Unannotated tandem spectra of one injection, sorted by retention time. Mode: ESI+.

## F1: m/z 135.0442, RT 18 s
m/z: 53.9397 75.9358 84.9600 93.9460 99.0036 113.0191 116.9620 122.0194 126.9555 135.0443
height: 10 28 51 11 16 46 27 100 22 12

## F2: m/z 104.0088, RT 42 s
m/z: 56.9654 58.0657 60.9870 62.9296 78.9974 84.9599 97.0078 99.0034
height: 4 8 13 3 25 8 100 9

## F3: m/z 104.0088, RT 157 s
m/z: 58.0657 60.9870 62.9296 78.9974 84.9600 97.0078 99.0035
height: 4 15 3 26 5 100 13

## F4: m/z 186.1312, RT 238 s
m/z: 55.9352 61.0111 74.0970 79.0214 84.9600 93.0372 120.0903 163.1152 163.9410 181.9520
height: 41 51 59 69 53 48 34 100 52 36

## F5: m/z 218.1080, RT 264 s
m/z: 57.8949 58.9603 109.9563 130.8578 173.9629 201.8717 203.0859 218.1091
height: 6 6 7 7 8 7 28 100

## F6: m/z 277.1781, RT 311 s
m/z: 84.9599 91.0545 105.0703 126.8410 159.8088 212.9468 230.9586 233.1331 239.9264 277.1782
height: 11 10 7 7 6 8 13 10 7 100

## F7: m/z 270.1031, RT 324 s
m/z: 184.1127 185.1157 197.1151 206.9278 212.1072 213.1106 214.1133 270.1033
height: 6 20 3 4 12 51 9 100

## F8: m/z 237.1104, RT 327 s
m/z: 56.9655 60.0910 84.0348 96.9746 103.0074 179.0680 213.9229 215.0706 229.1005 237.1107
height: 72 14 13 16 16 25 20 34 15 100

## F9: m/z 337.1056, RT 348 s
m/z: 64.9777 118.8404 337.1027
height: 6 3 100

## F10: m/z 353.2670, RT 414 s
m/z: 123.0415 124.8480 142.8750 181.8004 216.2633 237.1087 260.8325 294.2238 334.0570 353.2669
height: 6 6 6 7 6 7 6 6 7 100

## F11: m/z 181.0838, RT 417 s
m/z: 56.9653 57.9354 113.9639 116.0024 116.9721 123.0417 123.0806 139.9879 140.0681 181.0838
height: 29 10 12 11 100 47 14 33 17 32

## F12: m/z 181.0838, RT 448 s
m/z: 56.9654 57.9353 98.9618 113.9639 116.9721 123.0418 123.0809 139.9882 140.0686 181.0840
height: 14 5 7 5 100 18 7 24 7 10

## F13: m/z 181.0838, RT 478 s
m/z: 56.9653 57.9353 98.9615 116.9721 123.0417 123.0810 139.9881 140.0685 148.9620 181.0843
height: 5 4 7 100 10 4 26 4 5 8

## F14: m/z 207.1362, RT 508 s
m/z: 80.9482 84.9598 115.9642 124.0873 133.9745 148.0862 165.1138 165.9917 184.0016 207.1364
height: 9 7 100 5 26 6 9 9 12 12

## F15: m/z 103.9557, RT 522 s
m/z: 58.0657 60.0812 62.9296
height: 18 15 100

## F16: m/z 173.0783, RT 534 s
m/z: 80.0190 91.8702 134.8857 164.0657 173.0794
height: 6 9 7 7 100

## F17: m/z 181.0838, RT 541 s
m/z: 57.9355 81.0924 98.9613 113.9638 116.9722 123.0422 138.0922 139.9881 148.9617 181.0844
height: 5 3 10 4 100 6 5 42 3 5

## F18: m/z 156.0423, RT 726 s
m/z: 72.9375 73.9380 74.9380 90.9478 113.9639 114.9661 115.9644 131.9744 132.9767 156.0423
height: 83 11 8 26 100 19 21 32 8 9

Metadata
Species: Pseudomonas psychrophila
Mass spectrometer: Q Exactive
Study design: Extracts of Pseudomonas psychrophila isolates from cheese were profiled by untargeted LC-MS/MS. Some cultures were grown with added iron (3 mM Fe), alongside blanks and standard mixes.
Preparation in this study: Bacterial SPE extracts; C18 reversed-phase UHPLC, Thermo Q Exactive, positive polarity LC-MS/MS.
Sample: run type: standard; material: standard mix; method: C18 RP, positive, Q Exactive
Project: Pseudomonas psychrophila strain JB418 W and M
